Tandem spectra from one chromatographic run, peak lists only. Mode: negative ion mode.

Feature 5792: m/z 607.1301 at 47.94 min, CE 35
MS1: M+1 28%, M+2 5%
major (above 40% of base peak)	409.014 546.969
moderate (10-40%)	193.066 197.133 265.227 413.011
minor (below 10%)	261.123 309.153 353.145 365.089 371.101 431.090 439.078 503.121

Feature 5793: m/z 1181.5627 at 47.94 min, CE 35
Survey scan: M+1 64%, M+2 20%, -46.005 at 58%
major (above 40% of base peak)	585.954 1019.621 1149.631 1160.536
moderate (10-40%)	652.573 767.618 793.199 823.434 987.059 1049.730 1106.877 1128.823 1145.791 1163.146

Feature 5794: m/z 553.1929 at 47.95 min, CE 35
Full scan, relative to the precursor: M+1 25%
major (above 40% of base peak)	166.921 385.239
moderate (10-40%)	241.100 265.088 283.183 325.075 471.545
minor (below 10%)	181.056 197.040 223.123 247.084 289.132 307.150 472.303

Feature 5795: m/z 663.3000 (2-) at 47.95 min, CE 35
major (above 40% of base peak)	640.352
moderate (10-40%)	587.445 631.206
minor (below 10%)	335.209 339.231 641.280 641.982

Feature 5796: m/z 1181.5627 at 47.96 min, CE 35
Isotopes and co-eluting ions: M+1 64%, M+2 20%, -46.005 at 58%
major (above 40% of base peak)	1163.746 1164.541
moderate (10-40%)	941.761 967.370 1020.532 1037.730 1043.087 1101.452 1138.106
minor (below 10%)	745.813

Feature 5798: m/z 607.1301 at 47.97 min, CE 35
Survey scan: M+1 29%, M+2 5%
major (above 40% of base peak)	409.008 546.973
moderate (10-40%)	193.106 197.055 265.197 309.065 412.979
minor (below 10%)	214.951 237.117 261.114 353.130 365.050 371.058 431.122

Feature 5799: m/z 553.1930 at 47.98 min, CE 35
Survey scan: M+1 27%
major (above 40% of base peak)	167.019 385.289
moderate (10-40%)	223.122 241.087 247.028 265.180 307.233 325.206 471.466
minor (below 10%)	181.162 197.124 229.049 283.168 289.155

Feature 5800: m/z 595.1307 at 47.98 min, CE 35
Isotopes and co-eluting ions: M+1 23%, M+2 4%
major (above 40% of base peak)	371.063
moderate (10-40%)	327.191 397.149
minor (below 10%)	172.989 197.045 265.095 291.108 353.171 389.101 576.949

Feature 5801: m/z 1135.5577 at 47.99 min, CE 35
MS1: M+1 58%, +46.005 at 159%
major (above 40% of base peak)	703.632 775.352 793.571 911.540 973.657 1073.422 1117.464
moderate (10-40%)	541.481 635.469 749.344 811.681 955.449 1116.616
minor (below 10%)	973.025

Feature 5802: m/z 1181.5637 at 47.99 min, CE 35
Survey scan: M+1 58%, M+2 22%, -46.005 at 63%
major (above 40% of base peak)	1014.432 1138.176
moderate (10-40%)	489.482 650.379 669.447 754.145 1018.777 1038.340 1096.011 1137.223 1155.922

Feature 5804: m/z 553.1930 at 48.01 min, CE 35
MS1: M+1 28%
major (above 40% of base peak)	167.059 385.249
moderate (10-40%)	223.060 241.073 265.183 283.214 307.145 325.109
minor (below 10%)	181.156 197.179 229.036 247.159 471.904 535.366

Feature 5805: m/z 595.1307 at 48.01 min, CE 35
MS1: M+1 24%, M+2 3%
major (above 40% of base peak)	371.080
moderate (10-40%)	327.187 397.066
minor (below 10%)	173.047 197.066 265.119 290.980 353.251 389.199 577.189

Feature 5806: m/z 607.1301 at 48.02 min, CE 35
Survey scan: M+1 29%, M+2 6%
major (above 40% of base peak)	410.048 547.944
moderate (10-40%)	193.049 194.097 197.043 265.088 409.117 412.875 413.940 547.078 549.059
minor (below 10%)	198.163 266.192 309.052

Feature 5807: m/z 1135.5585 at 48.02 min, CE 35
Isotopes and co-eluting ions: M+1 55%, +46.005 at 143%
major (above 40% of base peak)	775.436 793.548 973.647 1073.607 1117.391
moderate (10-40%)	473.438 541.567 703.577 749.356 811.623 911.513 955.622
minor (below 10%)	587.567 929.595

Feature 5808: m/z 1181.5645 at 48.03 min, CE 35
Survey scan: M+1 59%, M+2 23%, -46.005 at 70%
major (above 40% of base peak)	1129.983 1163.149 1163.975
moderate (10-40%)	604.090 608.706 768.564 861.755 1002.104 1005.709 1072.479 1161.416 1165.096
minor (below 10%)	667.226 949.618

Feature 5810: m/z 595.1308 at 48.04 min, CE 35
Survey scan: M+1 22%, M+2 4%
major (above 40% of base peak)	371.143
moderate (10-40%)	327.219 397.146
minor (below 10%)	197.019 223.152 265.127 291.166 353.189 389.226 577.023

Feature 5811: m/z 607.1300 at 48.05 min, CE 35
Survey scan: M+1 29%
major (above 40% of base peak)	411.086 547.882 549.050
moderate (10-40%)	193.003 194.064 197.049 223.085 265.119 310.367 408.994 410.035 413.172 415.002
minor (below 10%)	414.087

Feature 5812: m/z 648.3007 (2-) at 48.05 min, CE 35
major (above 40% of base peak)	625.460
minor (below 10%)	303.335 543.256 559.883 572.493 589.405 604.118 605.162 612.082 616.454 621.229 626.858 1250.554

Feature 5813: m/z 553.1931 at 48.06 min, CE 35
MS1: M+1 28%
major (above 40% of base peak)	166.940 385.156
moderate (10-40%)	241.142 247.052 265.194 307.160 325.133 386.217
minor (below 10%)	168.035 181.125 197.087 223.073 283.153 421.166

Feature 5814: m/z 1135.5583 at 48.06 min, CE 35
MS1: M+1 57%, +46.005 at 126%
major (above 40% of base peak)	703.650 775.468 793.624 911.537 973.540 1073.636 1117.547
moderate (10-40%)	541.443 749.224 792.893 811.433 929.560 955.495 1091.437

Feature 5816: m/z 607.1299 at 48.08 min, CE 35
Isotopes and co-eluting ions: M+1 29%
major (above 40% of base peak)	410.008 547.949
moderate (10-40%)	193.089 194.044 265.065 409.148 412.908 413.939
minor (below 10%)	197.062 262.147 266.194 310.138 546.903 548.998

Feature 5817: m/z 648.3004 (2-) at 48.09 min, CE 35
major (above 40% of base peak)	625.354

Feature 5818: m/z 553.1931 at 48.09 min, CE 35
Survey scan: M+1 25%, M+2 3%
major (above 40% of base peak)	167.015 385.139
moderate (10-40%)	222.970 241.084 247.144 307.162 325.111 386.256
minor (below 10%)	168.027 181.065 265.078 283.173 421.370 535.288

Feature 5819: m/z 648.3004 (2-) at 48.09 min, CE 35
major (above 40% of base peak)	625.381

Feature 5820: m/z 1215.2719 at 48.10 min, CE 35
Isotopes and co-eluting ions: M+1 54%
major (above 40% of base peak)	1017.229 1021.128 1178.007 1178.768 1195.738 1196.976
moderate (10-40%)	545.345 577.346 872.118 1019.899 1155.203 1163.371 1170.226 1183.700

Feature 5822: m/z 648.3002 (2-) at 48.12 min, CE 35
major (above 40% of base peak)	625.384

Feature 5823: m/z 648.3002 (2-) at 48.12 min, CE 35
major (above 40% of base peak)	625.393

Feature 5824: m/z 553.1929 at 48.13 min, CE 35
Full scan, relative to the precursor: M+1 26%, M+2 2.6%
major (above 40% of base peak)	166.968 385.149
moderate (10-40%)	223.054 241.099 247.164 283.130 325.126 386.223
minor (below 10%)	168.061 181.174 197.094 265.095 307.166 535.206

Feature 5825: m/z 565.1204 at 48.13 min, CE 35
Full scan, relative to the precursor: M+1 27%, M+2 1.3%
major (above 40% of base peak)	371.078
moderate (10-40%)	327.225 367.155
minor (below 10%)	172.995 193.060 197.060 265.078 341.141 389.185 521.139 546.912

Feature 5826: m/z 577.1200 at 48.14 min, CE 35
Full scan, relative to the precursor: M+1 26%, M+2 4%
major (above 40% of base peak)	383.012 516.996
moderate (10-40%)	193.143 408.987
minor (below 10%)	167.066 215.005 235.134 261.065 279.081 338.994 365.035 473.030 517.947 548.220

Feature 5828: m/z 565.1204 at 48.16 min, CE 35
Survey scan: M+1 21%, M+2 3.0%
major (above 40% of base peak)	371.162
moderate (10-40%)	327.210 341.034 367.174
minor (below 10%)	173.000 197.025 261.196 265.126 323.218 389.094 521.136 546.939

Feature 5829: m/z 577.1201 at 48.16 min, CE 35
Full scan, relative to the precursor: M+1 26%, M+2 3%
major (above 40% of base peak)	383.008 408.971 517.009
moderate (10-40%)	193.052
minor (below 10%)	167.083 214.951 217.203 235.171 261.127 279.023 401.149 473.119 517.975 548.155

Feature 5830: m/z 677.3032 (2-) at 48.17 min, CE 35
major (above 40% of base peak)	653.653 654.296
moderate (10-40%)	624.278 631.073 633.365
minor (below 10%)	431.154 573.140 589.161 632.596 645.357 649.254 658.030 659.227 1309.647

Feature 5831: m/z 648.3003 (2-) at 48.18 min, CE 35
major (above 40% of base peak)	625.404
minor (below 10%)	626.066

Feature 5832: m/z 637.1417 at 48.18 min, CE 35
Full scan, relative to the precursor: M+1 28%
major (above 40% of base peak)	576.959
moderate (10-40%)	197.069 223.001 265.093 291.117 413.010 431.119 438.960
minor (below 10%)	247.112 334.985 368.990 371.071 378.960 532.898

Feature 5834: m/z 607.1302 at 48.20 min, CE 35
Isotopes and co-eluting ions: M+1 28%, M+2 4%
major (above 40% of base peak)	409.066 546.973
moderate (10-40%)	193.021 197.076 261.209 265.188 308.977 413.038
minor (below 10%)	353.030 365.074 371.045 431.177 438.941 502.965

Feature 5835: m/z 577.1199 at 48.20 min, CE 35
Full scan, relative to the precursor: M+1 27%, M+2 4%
major (above 40% of base peak)	408.959 516.937
moderate (10-40%)	193.025 383.039
minor (below 10%)	214.963 235.117 261.180 279.076 323.135 339.114 364.909 401.245 473.066 518.081

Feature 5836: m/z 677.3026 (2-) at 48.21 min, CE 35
major (above 40% of base peak)	653.650
moderate (10-40%)	631.086 654.360
minor (below 10%)	263.164 413.310 431.298 617.182 624.356 633.409 655.661 659.027 1309.573

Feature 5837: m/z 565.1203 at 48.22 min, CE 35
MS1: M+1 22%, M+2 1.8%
major (above 40% of base peak)	371.046
moderate (10-40%)	327.109 341.096 367.038
minor (below 10%)	172.983 197.118 265.054 323.004 389.157

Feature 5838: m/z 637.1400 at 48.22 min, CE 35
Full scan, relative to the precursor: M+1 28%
major (above 40% of base peak)	576.957
moderate (10-40%)	196.977 223.085 265.120 291.198 371.131 412.885 431.128 439.027
minor (below 10%)	247.119 335.117 369.045 379.104 532.884

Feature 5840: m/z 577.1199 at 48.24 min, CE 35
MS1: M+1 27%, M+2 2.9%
major (above 40% of base peak)	408.989 516.949
moderate (10-40%)	193.127 235.073 383.069
minor (below 10%)	167.028 207.158 217.115 261.108 279.085 323.137 341.084 364.985 401.122

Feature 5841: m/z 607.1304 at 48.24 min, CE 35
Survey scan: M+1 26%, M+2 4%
major (above 40% of base peak)	409.052 546.941
moderate (10-40%)	193.031 197.076 261.084 265.161 309.062 412.960
minor (below 10%)	214.940 237.174 353.189 365.020 439.049 502.926

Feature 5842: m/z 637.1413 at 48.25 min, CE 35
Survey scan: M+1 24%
major (above 40% of base peak)	576.963
moderate (10-40%)	197.011 223.141 265.203 291.093 413.024 438.994
minor (below 10%)	237.099 247.202 335.131 368.918 371.150 431.080 533.045

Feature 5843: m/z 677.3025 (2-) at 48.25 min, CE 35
major (above 40% of base peak)	653.628
moderate (10-40%)	631.012 654.457
minor (below 10%)	413.264 431.180 617.037 633.125 658.969

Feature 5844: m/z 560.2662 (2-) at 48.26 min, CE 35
major (above 40% of base peak)	537.342
minor (below 10%)	913.577

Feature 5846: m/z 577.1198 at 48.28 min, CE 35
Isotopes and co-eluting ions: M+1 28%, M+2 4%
major (above 40% of base peak)	409.011 516.972
moderate (10-40%)	193.028 383.085
minor (below 10%)	167.051 215.026 235.059 261.163 279.044 323.099 341.106 349.177 365.075 401.120

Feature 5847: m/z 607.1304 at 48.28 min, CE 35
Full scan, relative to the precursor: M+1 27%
major (above 40% of base peak)	409.040 546.951
moderate (10-40%)	193.009 197.071 261.204 265.049 413.082 438.958
minor (below 10%)	223.172 309.068 353.012 383.113 431.242 588.706

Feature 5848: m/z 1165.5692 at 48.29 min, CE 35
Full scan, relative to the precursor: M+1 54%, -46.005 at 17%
major (above 40% of base peak)	1075.549 1076.410 1077.487 1129.575
moderate (10-40%)	853.586 919.633 967.549 985.567 1078.875 1122.546 1127.768 1134.592 1145.411 1147.612

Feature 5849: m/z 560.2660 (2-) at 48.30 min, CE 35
major (above 40% of base peak)	537.360
minor (below 10%)	913.639

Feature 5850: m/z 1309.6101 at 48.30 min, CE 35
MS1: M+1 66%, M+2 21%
major (above 40% of base peak)	1205.585 1267.622
moderate (10-40%)	925.550 1043.509 1249.714 1291.493
minor (below 10%)	673.471 835.577 881.644 907.635 967.405 1147.387 1187.603 1249.085

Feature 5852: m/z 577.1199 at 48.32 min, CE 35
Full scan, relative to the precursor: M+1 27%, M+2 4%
major (above 40% of base peak)	408.995 516.967
moderate (10-40%)	193.085 235.137 261.189 382.986
minor (below 10%)	166.982 214.999 279.091 323.165 341.131 365.055 401.121 472.990

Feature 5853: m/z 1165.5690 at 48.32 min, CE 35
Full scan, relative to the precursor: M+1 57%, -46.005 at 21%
major (above 40% of base peak)	518.228 715.602 852.577 970.923 1075.541 1076.465 1078.926 1128.830 1134.578 1143.219 1147.347
moderate (10-40%)	607.335 620.721 942.479

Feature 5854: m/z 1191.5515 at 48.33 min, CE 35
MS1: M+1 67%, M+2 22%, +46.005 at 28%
major (above 40% of base peak)	1147.508
minor (below 10%)	1173.496

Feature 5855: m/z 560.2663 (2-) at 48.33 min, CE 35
major (above 40% of base peak)	537.308
minor (below 10%)	913.518

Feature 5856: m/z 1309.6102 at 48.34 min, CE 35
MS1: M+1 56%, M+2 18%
major (above 40% of base peak)	1205.501 1267.607
moderate (10-40%)	907.526 925.542 1043.475 1249.660 1291.609
minor (below 10%)	749.294 835.470 881.562 949.518 967.558 1025.540 1147.556

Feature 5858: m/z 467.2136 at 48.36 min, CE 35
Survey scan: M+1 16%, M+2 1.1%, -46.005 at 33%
major (above 40% of base peak)	421.217

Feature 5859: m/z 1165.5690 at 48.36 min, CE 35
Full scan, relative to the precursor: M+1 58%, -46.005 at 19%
major (above 40% of base peak)	832.378 1075.474 1076.592 1119.496 1134.777 1139.116 1147.214
moderate (10-40%)	546.171 605.008 822.234 889.493 958.869 1018.473 1147.819

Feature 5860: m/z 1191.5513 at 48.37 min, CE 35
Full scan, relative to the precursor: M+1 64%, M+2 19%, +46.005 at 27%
major (above 40% of base peak)	1147.526
minor (below 10%)	1173.508

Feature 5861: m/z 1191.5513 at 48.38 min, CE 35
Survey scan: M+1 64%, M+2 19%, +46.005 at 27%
major (above 40% of base peak)	1147.560 1148.515
minor (below 10%)	1173.559 1174.531

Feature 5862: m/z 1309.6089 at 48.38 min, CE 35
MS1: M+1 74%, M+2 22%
major (above 40% of base peak)	1205.523 1267.597
moderate (10-40%)	907.485 925.572 1043.581 1249.538 1291.487
minor (below 10%)	673.577 881.473 949.416 967.462 1025.495 1147.660 1278.435

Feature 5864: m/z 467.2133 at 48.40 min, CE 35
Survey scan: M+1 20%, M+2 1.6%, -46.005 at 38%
major (above 40% of base peak)	421.226

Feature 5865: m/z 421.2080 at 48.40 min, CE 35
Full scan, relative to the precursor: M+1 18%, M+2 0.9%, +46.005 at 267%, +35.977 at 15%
major (above 40% of base peak)	289.123
moderate (10-40%)	130.874 149.004 161.007 191.068
minor (below 10%)	125.115 143.148 159.000 166.955 172.893 232.981 271.196 293.209

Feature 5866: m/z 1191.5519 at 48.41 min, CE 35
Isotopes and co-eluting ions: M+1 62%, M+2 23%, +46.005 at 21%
major (above 40% of base peak)	1147.530
minor (below 10%)	1173.458

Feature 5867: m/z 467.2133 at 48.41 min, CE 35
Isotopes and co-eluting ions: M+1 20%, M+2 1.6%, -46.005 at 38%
major (above 40% of base peak)	422.234
moderate (10-40%)	421.234

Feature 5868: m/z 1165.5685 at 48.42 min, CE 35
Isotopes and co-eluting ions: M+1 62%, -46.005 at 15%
major (above 40% of base peak)	1006.081
moderate (10-40%)	1147.818
minor (below 10%)	794.444 906.218 962.576 1080.199 1108.282 1122.828 1128.668 1130.477 1139.440 1148.510

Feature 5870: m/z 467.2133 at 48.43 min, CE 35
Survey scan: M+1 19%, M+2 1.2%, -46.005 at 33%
major (above 40% of base peak)	421.251

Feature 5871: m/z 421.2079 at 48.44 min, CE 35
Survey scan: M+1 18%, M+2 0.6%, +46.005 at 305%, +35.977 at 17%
major (above 40% of base peak)	289.116
moderate (10-40%)	130.984 148.901 160.943 293.136
minor (below 10%)	124.962 143.001 158.924 191.024 214.974 233.038

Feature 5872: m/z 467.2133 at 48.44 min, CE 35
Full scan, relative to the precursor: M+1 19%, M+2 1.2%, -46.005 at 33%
major (above 40% of base peak)	422.248
minor (below 10%)	421.154

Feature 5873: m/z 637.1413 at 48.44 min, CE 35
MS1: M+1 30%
major (above 40% of base peak)	617.365
moderate (10-40%)	577.409 578.096 608.338
minor (below 10%)	197.063 223.118 265.128 413.117 414.111 439.216 440.023 536.346 557.371 601.927

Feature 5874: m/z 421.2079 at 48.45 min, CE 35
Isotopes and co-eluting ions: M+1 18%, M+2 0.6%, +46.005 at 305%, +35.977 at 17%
major (above 40% of base peak)	289.119
moderate (10-40%)	130.967 148.845 160.983 191.069 290.212 293.174
minor (below 10%)	124.975 142.890 158.923 232.969 271.214

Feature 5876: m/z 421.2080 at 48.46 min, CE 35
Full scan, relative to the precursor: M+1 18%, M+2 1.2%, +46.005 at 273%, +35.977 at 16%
major (above 40% of base peak)	289.115
moderate (10-40%)	130.963 148.980 161.025 191.071 233.104 293.164
minor (below 10%)	124.994 143.064 158.957 214.993

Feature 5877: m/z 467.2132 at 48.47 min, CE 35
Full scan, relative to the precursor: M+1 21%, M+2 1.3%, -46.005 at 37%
major (above 40% of base peak)	422.276
minor (below 10%)	421.393

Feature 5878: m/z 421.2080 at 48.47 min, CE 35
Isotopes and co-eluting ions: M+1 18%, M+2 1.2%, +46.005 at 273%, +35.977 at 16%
major (above 40% of base peak)	289.145
moderate (10-40%)	130.906 148.975 161.043 191.140 290.105 293.112
minor (below 10%)	125.056 143.083 158.923 215.062 233.007 271.077

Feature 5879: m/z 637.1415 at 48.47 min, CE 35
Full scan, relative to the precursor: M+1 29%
major (above 40% of base peak)	617.391
moderate (10-40%)	440.046 577.862 608.449
minor (below 10%)	198.207 223.041 224.064 265.139 412.658 413.884 438.949 536.273 557.424 606.443

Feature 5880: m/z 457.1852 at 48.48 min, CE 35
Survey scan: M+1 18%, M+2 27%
major (above 40% of base peak)	252.057 253.058
moderate (10-40%)	295.142 421.193
minor (below 10%)	325.213 397.283 413.339

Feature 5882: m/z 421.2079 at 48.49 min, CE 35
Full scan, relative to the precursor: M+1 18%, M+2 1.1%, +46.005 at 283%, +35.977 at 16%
major (above 40% of base peak)	289.092
moderate (10-40%)	130.995 148.846 160.999 191.113 233.027 293.058
minor (below 10%)	125.034 142.951 271.155 290.138

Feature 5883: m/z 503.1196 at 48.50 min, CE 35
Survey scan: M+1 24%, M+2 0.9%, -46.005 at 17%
major (above 40% of base peak)	253.082 457.258

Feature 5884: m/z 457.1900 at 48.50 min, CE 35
major (above 40% of base peak)	252.036 253.137
moderate (10-40%)	295.093
minor (below 10%)	266.977 325.088 397.119 413.296 421.301

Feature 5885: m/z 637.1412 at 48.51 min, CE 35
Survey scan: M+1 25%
major (above 40% of base peak)	617.419
moderate (10-40%)	223.128 440.146 577.240 578.102 608.389
minor (below 10%)	224.104 264.995 291.097 413.104 414.096 439.018 602.088 605.459

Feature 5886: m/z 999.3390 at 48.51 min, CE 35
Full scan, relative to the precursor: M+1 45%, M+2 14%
major (above 40% of base peak)	431.438 501.443 502.557 585.079 659.052 827.249 849.398 854.957 924.764 960.121 967.709 973.681
moderate (10-40%)	926.461 957.609

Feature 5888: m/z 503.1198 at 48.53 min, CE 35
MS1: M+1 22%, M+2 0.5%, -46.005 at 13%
major (above 40% of base peak)	253.034 457.192

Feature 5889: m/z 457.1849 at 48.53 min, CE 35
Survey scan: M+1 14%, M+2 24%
major (above 40% of base peak)	252.013 253.064
moderate (10-40%)	295.083
minor (below 10%)	267.017 325.166 413.292 421.195

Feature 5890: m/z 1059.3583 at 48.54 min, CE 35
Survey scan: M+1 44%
major (above 40% of base peak)	611.458 717.686 745.141 891.463 935.548 973.415 998.990 1041.440
moderate (10-40%)	735.343 747.171 845.180 850.003 971.900 1037.476

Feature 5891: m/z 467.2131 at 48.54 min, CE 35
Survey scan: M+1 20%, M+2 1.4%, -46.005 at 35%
major (above 40% of base peak)	423.231
moderate (10-40%)	421.253 422.308

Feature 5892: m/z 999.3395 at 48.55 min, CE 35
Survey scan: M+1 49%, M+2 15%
major (above 40% of base peak)	635.229 761.741 791.531 973.118 979.289 982.371
moderate (10-40%)	479.424 826.474 939.774 950.389 954.395 958.623 963.834 981.493

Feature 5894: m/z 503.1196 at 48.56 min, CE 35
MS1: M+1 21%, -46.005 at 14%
major (above 40% of base peak)	253.070 457.187

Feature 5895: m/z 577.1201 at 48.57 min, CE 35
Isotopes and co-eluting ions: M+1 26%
major (above 40% of base peak)	409.000 516.989
moderate (10-40%)	193.008 261.202 383.054
minor (below 10%)	167.034 235.170 279.071 323.094 339.076 341.163 365.086 401.164 518.045

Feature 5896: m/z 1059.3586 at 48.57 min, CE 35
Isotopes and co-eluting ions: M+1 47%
major (above 40% of base peak)	637.182 715.467 902.809 973.543 999.460 1014.976
moderate (10-40%)	756.323 805.159 863.194 890.905 897.621 949.679 957.069 1037.286

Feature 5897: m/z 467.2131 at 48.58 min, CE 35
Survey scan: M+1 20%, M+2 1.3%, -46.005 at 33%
major (above 40% of base peak)	423.260
minor (below 10%)	421.228 422.292

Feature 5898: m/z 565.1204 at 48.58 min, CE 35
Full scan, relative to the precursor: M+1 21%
major (above 40% of base peak)	371.104
moderate (10-40%)	327.180 367.131
minor (below 10%)	172.991 197.063 261.070 265.185 323.102 389.189 547.019

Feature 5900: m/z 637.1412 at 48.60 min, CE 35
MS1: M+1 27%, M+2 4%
major (above 40% of base peak)	223.077 413.065 438.920 576.948
moderate (10-40%)	197.095 265.119 291.173 309.023 353.109
minor (below 10%)	237.075 247.052 371.033 394.966 431.154

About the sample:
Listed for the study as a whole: food metagenome, blank sample
Acquired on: LTQ-FT (Thermo Fisher Scientific)
Run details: organism: food metagenome; food: Tofu
Data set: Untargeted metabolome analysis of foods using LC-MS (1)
